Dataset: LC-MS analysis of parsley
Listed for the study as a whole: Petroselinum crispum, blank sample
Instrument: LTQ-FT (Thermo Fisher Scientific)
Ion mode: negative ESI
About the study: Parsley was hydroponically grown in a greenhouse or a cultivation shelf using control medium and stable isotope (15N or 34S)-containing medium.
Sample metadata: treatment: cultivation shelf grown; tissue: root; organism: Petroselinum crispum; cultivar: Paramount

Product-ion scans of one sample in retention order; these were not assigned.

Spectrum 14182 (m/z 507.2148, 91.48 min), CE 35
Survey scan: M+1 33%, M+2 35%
463.4143 = 1000
471.2066 = 487
462.7803 = 403
489.0675 = 323
359.2623 = 210
422.3801 = 202
441.4631 = 189
421.3247 = 169
295.3194 = 166
460.3351 = 144
392.9771 = 123
389.3306 = 107
268.2127 = 97
487.8003 = 91
469.1927 = 85
355.1770 = 83
451.7062 = 80
443.1888 = 79

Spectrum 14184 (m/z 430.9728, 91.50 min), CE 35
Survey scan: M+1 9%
281.0811 = 1000
168.9740 = 726
231.0529 = 68
282.0060 = 55
219.0369 = 43

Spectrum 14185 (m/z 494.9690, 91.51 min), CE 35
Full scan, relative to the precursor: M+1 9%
430.9892 = 1000
255.2577 = 104

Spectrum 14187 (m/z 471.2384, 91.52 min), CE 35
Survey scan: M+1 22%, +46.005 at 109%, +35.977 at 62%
295.2766 = 1000
409.4205 = 389
311.2340 = 322
427.1563 = 221
453.3279 = 186
452.2732 = 73
365.2807 = 59
373.3393 = 53
424.9050 = 45
435.3127 = 43
262.1134 = 42

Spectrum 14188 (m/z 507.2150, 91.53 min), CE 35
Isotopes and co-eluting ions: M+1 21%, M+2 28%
463.4265 = 1000
281.2901 = 767
489.3950 = 620
471.2011 = 403
249.1347 = 313
242.9768 = 243
295.1831 = 234
479.0980 = 205
403.4352 = 200
445.4331 = 177
417.2996 = 174
311.1713 = 164
409.4868 = 162
420.2799 = 157
440.8893 = 157
462.5402 = 139
423.4107 = 137
237.0915 = 131

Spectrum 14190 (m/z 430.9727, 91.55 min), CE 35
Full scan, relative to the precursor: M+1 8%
281.0493 = 1000
168.9390 = 976
231.0337 = 188
387.1822 = 56
315.2464 = 54
413.3265 = 43

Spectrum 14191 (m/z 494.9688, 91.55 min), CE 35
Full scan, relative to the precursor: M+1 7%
431.0468 = 1000
255.2903 = 95

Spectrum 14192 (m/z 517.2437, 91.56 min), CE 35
463.3492 = 1000
494.4708 = 272
431.4786 = 262
454.2812 = 227
184.8578 = 193
500.7834 = 181
442.9399 = 137
294.2560 = 121
343.2858 = 117
502.0959 = 115
498.8249 = 113
475.3838 = 102
497.1420 = 100
236.0865 = 92
499.7877 = 85
328.2611 = 81
326.1325 = 80
489.3502 = 52

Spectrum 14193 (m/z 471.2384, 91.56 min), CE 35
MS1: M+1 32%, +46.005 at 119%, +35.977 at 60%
295.2412 = 1000
409.3030 = 487
311.3146 = 335
427.4060 = 262
426.4154 = 228
453.3284 = 195
435.3255 = 126
261.2289 = 123
425.7536 = 79
324.1768 = 76
456.0279 = 69
261.9671 = 61
452.3148 = 57
269.2703 = 52
277.3381 = 51
454.0757 = 47
414.9395 = 47
210.1646 = 44

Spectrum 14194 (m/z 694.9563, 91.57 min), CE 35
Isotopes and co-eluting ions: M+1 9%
631.0125 = 1000

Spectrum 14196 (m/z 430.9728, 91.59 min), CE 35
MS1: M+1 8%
168.9748 = 1000
280.9777 = 894
230.8911 = 120
413.1761 = 57
219.0619 = 50
282.0989 = 46
386.6588 = 42
347.0435 = 40

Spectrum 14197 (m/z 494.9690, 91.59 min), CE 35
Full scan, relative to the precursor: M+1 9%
431.0553 = 1000
255.2643 = 69
